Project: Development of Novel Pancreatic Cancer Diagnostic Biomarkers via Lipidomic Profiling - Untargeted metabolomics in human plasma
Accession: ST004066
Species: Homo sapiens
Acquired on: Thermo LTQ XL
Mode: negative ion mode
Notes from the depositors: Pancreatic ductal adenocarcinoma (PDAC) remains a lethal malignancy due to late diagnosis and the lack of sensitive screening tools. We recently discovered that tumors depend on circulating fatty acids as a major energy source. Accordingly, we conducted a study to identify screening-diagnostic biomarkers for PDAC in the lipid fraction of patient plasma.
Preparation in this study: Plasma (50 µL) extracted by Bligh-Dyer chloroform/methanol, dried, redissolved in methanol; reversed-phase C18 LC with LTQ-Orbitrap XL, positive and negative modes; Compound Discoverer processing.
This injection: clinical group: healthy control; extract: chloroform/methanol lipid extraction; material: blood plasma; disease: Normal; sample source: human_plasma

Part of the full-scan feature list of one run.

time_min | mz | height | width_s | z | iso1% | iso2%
4.39 | 112.985 | 7.8e5 | 20 | - | - | -
4.39 | 248.959 | 2.7e5 | 11 | - | - | -
4.40 | 479.354 | 1.4e5 | 6 | - | - | -
4.40 | 526.349 | 7.7e4 | 3 | - | - | -
4.43 | 327.232 | 2.3e6 | 4 | 1 | 24 | -
4.43 | 363.208 | 3.0e5 | 4 | 1 | 24 | 31
4.43 | 395.219 | 2.3e5 | 5 | - | - | -
4.43 | 509.328 | 8.2e4 | 4 | - | - | -
4.44 | 283.242 | 1.3e5 | 4 | - | - | -
4.44 | 745.605 | 7.5e4 | 7 | - | - | -
4.45 | 569.363 | 6.8e4 | 2 | - | - | -
4.47 | 659.547 | 1.0e5 | 7 | - | - | -
4.49 | 735.577 | 8.3e4 | 8 | - | - | -
4.50 | 303.232 | 2.8e5 | 5 | 1 | 25 | -
4.50 | 533.290 | 8.3e4 | 2 | - | - | -
4.51 | 465.302 | 1.9e6 | 5 | 1 | 32 | 5
4.51 | 180.973 | 2.5e5 | 5 | - | - | -
4.51 | 316.946 | 1.1e5 | 3 | - | - | -
4.52 | 493.370 | 1.7e5 | 4 | - | - | -
4.53 | 396.216 | 9.3e4 | 3 | - | - | -
4.53 | 669.575 | 7.9e4 | 6 | - | - | -
4.54 | 299.258 | 2.5e5 | 3 | - | - | -
4.54 | 445.330 | 1.4e5 | 5 | - | - | -
4.54 | 636.346 | 7.2e4 | 8 | - | - | -
4.55 | 568.359 | 8.8e5 | 7 | 1 | 30 | -
4.55 | 279.232 | 7.5e5 | 4 | 1 | 18 | -
4.55 | 389.207 | 1.7e5 | 4 | - | - | -
4.55 | 325.237 | 8.2e4 | 3 | - | - | -
4.56 | 363.208 | 2.3e5 | 4 | - | - | -
4.57 | 480.307 | 4.6e5 | 4 | 1 | 24 | -
4.58 | 329.247 | 3.3e5 | 4 | - | - | -
4.60 | 558.331 | 6.6e4 | 5 | - | - | -
4.65 | 479.317 | 1.5e5 | 7 | 1 | 33 | -
4.66 | 507.386 | 3.8e4 | 5 | - | - | -
4.70 | 508.375 | 5.1e4 | 4 | - | - | -
4.72 | 420.323 | 1.6e5 | 5 | - | - | -
4.73 | 102.957 | 7.0e4 | 7 | - | - | -
4.74 | 299.258 | 2.9e5 | 6 | - | - | -
4.75 | 327.289 | 2.2e5 | 8 | - | - | -
4.76 | 316.947 | 2.6e5 | 6 | - | - | -
4.76 | 464.313 | 1.5e5 | 4 | - | - | -
4.77 | 248.959 | 4.9e5 | 7 | - | - | -
4.77 | 493.334 | 4.5e5 | 6 | 1 | 33 | -
4.77 | 180.972 | 4.0e5 | 7 | - | - | -
4.77 | 441.393 | 1.5e5 | 4 | - | - | -
4.77 | 384.934 | 1.1e5 | 5 | - | - | -
4.77 | 521.401 | 7.3e4 | 5 | - | - | -
4.78 | 255.232 | 1.1e5 | 4 | - | - | -
4.78 | 365.208 | 8.5e4 | 3 | - | - | -
4.80 | 507.349 | 1.4e5 | 9 | - | - | -
4.85 | 473.346 | 4.9e6 | 4 | 1 | 28 | 4
4.85 | 541.333 | 2.4e5 | 5 | 1 | 30 | -
4.85 | 409.367 | 1.1e5 | 3 | - | - | -
4.86 | 331.263 | 1.2e5 | 3 | - | - | -
4.87 | 281.247 | 7.9e5 | 4 | 1 | 16 | -
4.87 | 327.253 | 1.5e5 | 3 | - | - | -
4.87 | 391.222 | 6.2e4 | 3 | - | - | -
4.88 | 297.242 | 2.1e5 | 3 | - | - | -
4.88 | 425.362 | 7.5e4 | 2 | - | - | -
4.90 | 112.985 | 1.3e6 | 14 | - | - | -
4.90 | 397.367 | 1.7e5 | 4 | - | - | -
4.90 | 344.279 | 1.0e5 | 4 | - | - | -
4.91 | 316.947 | 2.5e5 | 6 | - | - | -
4.91 | 384.933 | 1.0e5 | 5 | - | - | -
4.92 | 334.250 | 2.0e5 | 4 | - | - | -
4.92 | 393.276 | 1.3e5 | 3 | - | - | -
4.93 | 394.271 | 1.2e5 | 2 | - | - | -
4.93 | 102.957 | 1.2e5 | 7 | - | - | -
4.93 | 293.175 | 4.8e4 | 4 | - | - | -
4.94 | 238.931 | 6.5e4 | 7 | - | - | -
5.01 | 881.514 | 3.5e4 | 3 | - | - | -
5.02 | 377.292 | 5.2e4 | 4 | - | - | -
5.03 | 564.341 | 6.4e5 | 5 | 1 | 36 | 7
5.03 | 299.233 | 6.7e4 | 4 | - | - | -
5.04 | 346.175 | 1.0e6 | 5 | 1 | 19 | -
5.05 | 857.513 | 1.7e5 | 6 | 1 | 50 | -
5.08 | 833.514 | 1.8e5 | 6 | 1 | 46 | -
5.10 | 883.529 | 5.8e4 | 10 | 1 | 57 | -
5.12 | 411.382 | 7.5e4 | 5 | - | - | -
5.16 | 859.529 | 4.6e4 | 8 | - | - | -
5.16 | 306.917 | 2.4e4 | 8 | - | - | -
5.17 | 238.931 | 3.5e4 | 12 | - | - | -
5.18 | 384.933 | 2.8e4 | 8 | - | - | -
5.18 | 154.974 | 2.4e4 | 8 | - | - | -
5.21 | 157.011 | 3.2e4 | 8 | - | - | -
5.22 | 430.352 | 3.4e4 | 3 | - | - | -
5.24 | 170.944 | 1.8e4 | 6 | - | - | -
5.26 | 491.338 | 7.8e4 | 3 | 1 | 33 | -
5.28 | 527.315 | 2.6e4 | 3 | - | - | -
5.32 | 411.382 | 6.7e4 | 3 | - | - | -
5.33 | 835.529 | 8.2e4 | 6 | - | - | -
5.33 | 283.263 | 7.8e4 | 4 | - | - | -
5.33 | 591.388 | 6.5e4 | 4 | - | - | -
5.33 | 393.238 | 5.0e4 | 4 | - | - | -
5.33 | 293.174 | 3.7e4 | 13 | - | - | -
5.34 | 370.277 | 8.1e4 | 5 | - | - | -
5.34 | 367.239 | 7.0e4 | 4 | - | - | -
5.37 | 909.545 | 7.2e4 | 7 | 1 | 59 | -
5.37 | 343.993 | 1.4e5 | 17 | - | - | -
5.37 | 465.302 | 7.9e4 | 7 | - | - | -
5.37 | 139.007 | 7.7e4 | 14 | - | - | -
5.37 | 115.227 | 4.8e4 | 3 | - | - | -
5.38 | 115.244 | 5.0e4 | 7 | - | - | -
5.38 | 311.167 | 4.3e4 | 3 | - | - | -
5.40 | 885.544 | 8.4e5 | 8 | 1 | 52 | 16
5.42 | 130.944 | 7.6e4 | 19 | - | - | -
5.42 | 100.933 | 6.4e4 | 17 | - | - | -
5.42 | 115.257 | 7.1e4 | 6 | - | - | -
5.45 | 861.546 | 3.0e5 | 8 | 1 | 50 | 14
5.48 | 282.969 | 3.7e4 | 3 | - | - | -
5.48 | 192.972 | 3.7e4 | 2 | - | - | -
5.49 | 293.174 | 4.8e4 | 5 | - | - | -
5.55 | 327.263 | 1.4e5 | 5 | 1 | 22 | -
5.59 | 115.261 | 2.7e4 | 2 | - | - | -
5.61 | 717.514 | 2.6e4 | 4 | - | - | -
5.63 | 888.564 | 2.8e4 | 8 | - | - | -
5.71 | 104.954 | 2.1e4 | 18 | - | - | -
5.75 | 112.985 | 6.5e5 | 35 | - | - | -
5.75 | 157.011 | 2.5e4 | 28 | - | - | -
5.75 | 129.975 | 1.9e4 | 16 | - | - | -
5.75 | 139.007 | 1.7e4 | 9 | - | - | -
5.82 | 863.561 | 1.7e4 | 6 | - | - | -
5.84 | 381.335 | 1.9e4 | 3 | - | - | -
5.89 | 170.944 | 2.2e4 | 23 | - | - | -
5.89 | 452.921 | 1.5e4 | 7 | - | - | -
5.90 | 316.946 | 1.1e5 | 24 | - | - | -
5.90 | 384.933 | 4.2e4 | 23 | - | - | -
5.94 | 248.959 | 2.3e5 | 27 | - | - | -
5.94 | 180.972 | 1.8e5 | 28 | - | - | -
5.94 | 102.957 | 5.5e4 | 28 | - | - | -
5.94 | 238.931 | 4.2e4 | 25 | - | - | -
5.94 | 306.918 | 3.1e4 | 23 | - | - | -
5.97 | 729.610 | 3.2e4 | 6 | 1 | 61 | -
6.04 | 787.516 | 2.4e4 | 6 | 1 | 45 | -
6.05 | 709.503 | 1.5e4 | 4 | - | - | -
6.06 | 719.530 | 1.8e5 | 7 | 1 | 40 | 9
6.10 | 653.580 | 3.1e4 | 7 | 1 | 43 | -
6.16 | 128.975 | 1.6e4 | 9 | - | - | -
6.16 | 735.517 | 1.4e4 | 7 | - | - | -
6.17 | 745.546 | 1.9e5 | 9 | 1 | 44 | 11
6.20 | 813.534 | 1.7e4 | 9 | - | - | -
6.24 | 554.477 | 1.7e4 | 4 | - | - | -
6.29 | 248.959 | 8.9e4 | 14 | - | - | -
6.29 | 180.972 | 8.2e4 | 16 | - | - | -
6.29 | 316.946 | 3.5e4 | 9 | - | - | -
6.29 | 102.957 | 1.5e4 | 13 | - | - | -
6.29 | 848.540 | 1.3e4 | 5 | - | - | -
6.29 | 238.931 | 9.4e3 | 3 | - | - | -
6.32 | 157.011 | 1.6e4 | 17 | - | - | -
6.35 | 906.611 | 1.6e4 | 5 | - | - | -
6.37 | 580.491 | 2.1e4 | 5 | - | - | -
6.40 | 733.546 | 9.4e4 | 7 | 1 | 39 | -
6.40 | 801.534 | 1.1e4 | 5 | - | - | -
6.41 | 774.524 | 2.6e4 | 7 | 1 | 46 | -
6.47 | 218.971 | 2.0e4 | 33 | - | - | -
6.47 | 91.004 | 1.9e4 | 52 | - | - | -
6.48 | 800.539 | 4.6e4 | 6 | 1 | 46 | -
6.48 | 744.559 | 1.4e4 | 4 | - | - | -
6.51 | 154.974 | 7.3e4 | 42 | - | - | -
6.57 | 102.975 | 1.2e4 | 5 | - | - | -
6.58 | 824.539 | 8.3e4 | 11 | 1 | 51 | -
6.58 | 128.974 | 2.9e4 | 14 | - | - | -
6.60 | 110.984 | 2.9e4 | 21 | - | - | -
6.64 | 850.555 | 1.3e4 | 9 | - | - | -
6.66 | 801.542 | 9.5e3 | 3 | - | - | -
6.67 | 826.555 | 2.7e4 | 5 | - | - | -
6.70 | 815.549 | 7.7e3 | 6 | - | - | -
6.75 | 747.562 | 1.9e5 | 9 | 1 | 41 | 10
6.75 | 213.982 | 4.3e3 | 4 | - | - | -
6.86 | 850.556 | 5.5e4 | 10 | 1 | 52 | 14
6.91 | 762.504 | 1.1e4 | 6 | - | - | -
6.94 | 776.540 | 1.4e4 | 7 | - | - | -
6.94 | 773.577 | 1.3e4 | 6 | - | - | -
7.01 | 582.507 | 2.6e4 | 8 | 1 | 36 | -
7.02 | 826.556 | 7.3e4 | 8 | 1 | 54 | 13
7.07 | 128.975 | 6.4e4 | 28 | - | - | -
7.07 | 102.976 | 4.6e4 | 28 | - | - | -
7.07 | 250.144 | 1.9e4 | 36 | - | - | -
7.07 | 180.973 | 7.0e3 | 8 | - | - | -
7.20 | 802.555 | 8.9e4 | 15 | 1 | 46 | 12
7.20 | 145.901 | 5.7e3 | 12 | - | - | -
7.28 | 746.508 | 9.3e3 | 5 | - | - | -
7.31 | 828.571 | 4.3e4 | 18 | 1 | 48 | -
7.39 | 852.571 | 2.7e4 | 9 | 1 | 58 | -
7.41 | 218.971 | 1.2e4 | 7 | - | - | -
7.46 | 722.509 | 1.7e5 | 4 | 1 | 41 | -
7.46 | 495.321 | 6.8e4 | 13 | - | - | -
7.46 | 469.322 | 4.5e4 | 12 | - | - | -
7.46 | 764.519 | 3.0e4 | 4 | - | - | -
7.46 | 772.524 | 2.7e4 | 5 | - | - | -
7.55 | 748.524 | 1.5e5 | 9 | 1 | 44 | 12
7.56 | 112.985 | 2.0e6 | 10 | 1 | 2 | -
7.57 | 180.972 | 9.0e4 | 6 | - | - | -
7.59 | 154.974 | 1.8e5 | 6 | - | - | -
7.59 | 140.994 | 1.3e5 | 5 | - | - | -
7.59 | 698.508 | 5.8e4 | 5 | 1 | 41 | -
7.59 | 110.984 | 5.4e4 | 6 | - | - | -
7.59 | 157.011 | 4.1e4 | 5 | - | - | -
7.59 | 581.523 | 4.0e4 | 5 | - | - | -
7.59 | 248.959 | 3.7e4 | 5 | - | - | -
